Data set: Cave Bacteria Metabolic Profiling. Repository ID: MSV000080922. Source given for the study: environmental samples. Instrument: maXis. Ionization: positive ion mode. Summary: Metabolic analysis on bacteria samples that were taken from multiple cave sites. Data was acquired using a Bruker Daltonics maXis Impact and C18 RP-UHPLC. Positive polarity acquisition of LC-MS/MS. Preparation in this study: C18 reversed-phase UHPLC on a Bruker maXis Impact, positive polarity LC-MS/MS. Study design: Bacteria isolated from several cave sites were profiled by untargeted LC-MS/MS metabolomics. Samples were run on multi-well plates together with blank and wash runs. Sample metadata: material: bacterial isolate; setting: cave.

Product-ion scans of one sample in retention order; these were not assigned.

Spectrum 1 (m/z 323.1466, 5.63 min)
high (above 30% of base peak): [251.123 / 323.146]
mid (10-30%): [140.005 / 156.896 / 174.134 / 278.023]
low (below 10%): [115.080 / 116.014 / 121.068 / 130.978 / 134.968 / 146.098 / 153.107 / 154.090 / 156.000 / 157.065 / 163.093 / 173.060 / 179.015 / 190.088 / 197.097 / 197.128 / 204.058 / 204.124 / 213.081 / 219.044 / 220.078 / 240.140 / 259.177 / 263.158 / 265.066 / 267.112 / 267.274 / 268.980 / 302.126 / 316.819]

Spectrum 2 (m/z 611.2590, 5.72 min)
high (above 30% of base peak): [155.010 / 285.242]
mid (10-30%): [286.243 / 437.186 / 577.258]
low (below 10%): [84.045 / 87.103 / 97.101 / 98.981 / 141.103 / 173.022 / 216.969 / 253.107 / 261.120 / 287.253 / 291.020 / 292.118 / 309.009 / 344.380 / 353.208 / 362.028 / 362.166 / 399.035 / 411.089 / 413.454 / 421.235 / 425.669 / 442.201 / 443.851 / 469.157 / 522.064 / 526.260 / 535.209 / 548.558 / 548.945 / 590.448]

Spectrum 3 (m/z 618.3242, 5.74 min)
high (above 30% of base peak): [162.078 / 285.243]
mid (10-30%): [173.022 / 286.246]
low (below 10%): [97.106 / 98.983 / 102.056 / 104.072 / 109.102 / 123.116 / 126.061 / 144.069 / 155.011 / 163.079 / 229.045 / 244.124 / 247.056 / 287.248 / 292.921 / 339.121 / 341.171 / 401.119 / 421.231 / 439.244 / 439.277 / 467.823 / 540.007]

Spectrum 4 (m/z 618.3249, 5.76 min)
high (above 30% of base peak): [162.077 / 285.243]
mid (10-30%): [286.246]
low (below 10%): [97.099 / 98.987 / 109.101 / 115.036 / 126.057 / 127.038 / 144.067 / 145.050 / 155.010 / 163.080 / 172.101 / 173.022 / 229.219 / 247.057 / 287.252 / 299.254 / 365.209 / 421.238 / 422.238 / 439.245 / 477.989 / 540.008]

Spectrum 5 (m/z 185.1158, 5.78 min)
high (above 30% of base peak): [105.034]
mid (10-30%): [97.968 / 106.039 / 130.962 / 153.009 / 165.143]
low (below 10%): [55.011 / 75.037 / 77.041 / 84.937 / 84.957 / 98.959 / 98.987 / 101.950 / 112.021 / 116.005 / 116.977 / 118.946 / 118.970 / 123.101 / 123.987 / 126.971 / 128.057 / 129.071 / 133.031 / 136.007 / 140.054 / 141.961 / 143.003 / 145.954 / 159.968 / 167.116 / 179.005 / 180.009 / 182.078 / 183.083]

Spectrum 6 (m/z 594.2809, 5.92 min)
high (above 30% of base peak): [299.259]
mid (10-30%): [234.977 / 291.003 / 300.262]
low (below 10%): [98.985 / 155.011 / 173.021 / 309.013 / 327.024 / 515.216 / 594.279]

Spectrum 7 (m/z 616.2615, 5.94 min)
high (above 30% of base peak): [256.960 / 274.971 / 299.259 / 300.259 / 555.210 / 573.221 / 574.227 / 616.259]
mid (10-30%): [119.087 / 176.993 / 195.002 / 204.141 / 257.244 / 260.125 / 275.969 / 292.329 / 318.014 / 349.009 / 401.118 / 401.208 / 435.112 / 437.194 / 438.193 / 475.253 / 489.145 / 493.249 / 495.278 / 556.210 / 598.252 / 613.346 / 614.342]
low (below 10%): [130.877 / 234.990 / 246.088 / 250.246 / 557.157]

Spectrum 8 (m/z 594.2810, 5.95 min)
high (above 30% of base peak): [299.259]
mid (10-30%): [155.011 / 234.978 / 300.262 / 309.015]
low (below 10%): [98.985 / 173.021 / 216.969 / 278.019 / 291.004 / 301.263 / 327.022 / 437.190 / 515.211 / 594.278]

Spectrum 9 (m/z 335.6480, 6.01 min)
high (above 30% of base peak): [136.931 / 154.943 / 172.953 / 192.959 / 228.980]
mid (10-30%): [98.977 / 110.973 / 118.920 / 131.003 / 140.926 / 149.013 / 149.099 / 187.016 / 196.949 / 199.015 / 200.022 / 210.968 / 218.034 / 231.963 / 236.043 / 246.989 / 248.000 / 249.979 / 267.993 / 270.006 / 270.995 / 297.997 / 316.010]
low (below 10%): [82.074 / 107.082 / 128.003 / 145.069 / 149.989 / 181.096 / 189.138 / 229.980]

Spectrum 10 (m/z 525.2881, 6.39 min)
high (above 30% of base peak): [525.293]
mid (10-30%): [226.943 / 228.940 / 233.091 / 244.948 / 298.983 / 313.166]
low (below 10%): [100.117 / 106.050 / 130.090 / 150.145 / 154.053 / 171.092 / 180.922 / 188.068 / 194.058 / 206.935 / 220.158 / 270.204 / 273.058 / 275.161 / 282.065 / 293.105 / 293.149 / 295.193 / 301.094 / 320.848 / 324.057 / 324.651 / 333.007 / 389.205 / 422.692 / 423.105 / 435.162 / 464.051 / 485.231]

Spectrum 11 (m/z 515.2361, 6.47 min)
high (above 30% of base peak): [198.975 / 423.189 / 515.237]
mid (10-30%): [369.096 / 424.189 / 441.202]
low (below 10%): [124.940 / 135.056 / 138.097 / 158.969 / 163.076 / 196.985 / 216.988 / 217.992 / 226.120 / 229.155 / 234.975 / 246.060 / 259.164 / 262.980 / 274.064 / 299.221 / 299.257 / 304.951 / 319.184 / 339.063 / 356.138 / 362.140 / 411.452 / 415.227 / 430.172 / 443.161 / 451.227 / 456.287 / 459.222 / 509.277]

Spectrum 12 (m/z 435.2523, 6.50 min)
high (above 30% of base peak): [96.993 / 98.987 / 108.047 / 110.070 / 110.976 / 121.102 / 133.070 / 136.931 / 144.044 / 155.071 / 157.075 / 158.078 / 159.094 / 160.990 / 163.058 / 181.024 / 185.021 / 192.955 / 199.021 / 205.127 / 213.217 / 221.079 / 225.039 / 228.037 / 247.134 / 249.114 / 262.029 / 271.978 / 277.113 / 285.189 / 292.098 / 320.147 / 344.155 / 365.184 / 379.206 / 389.190]
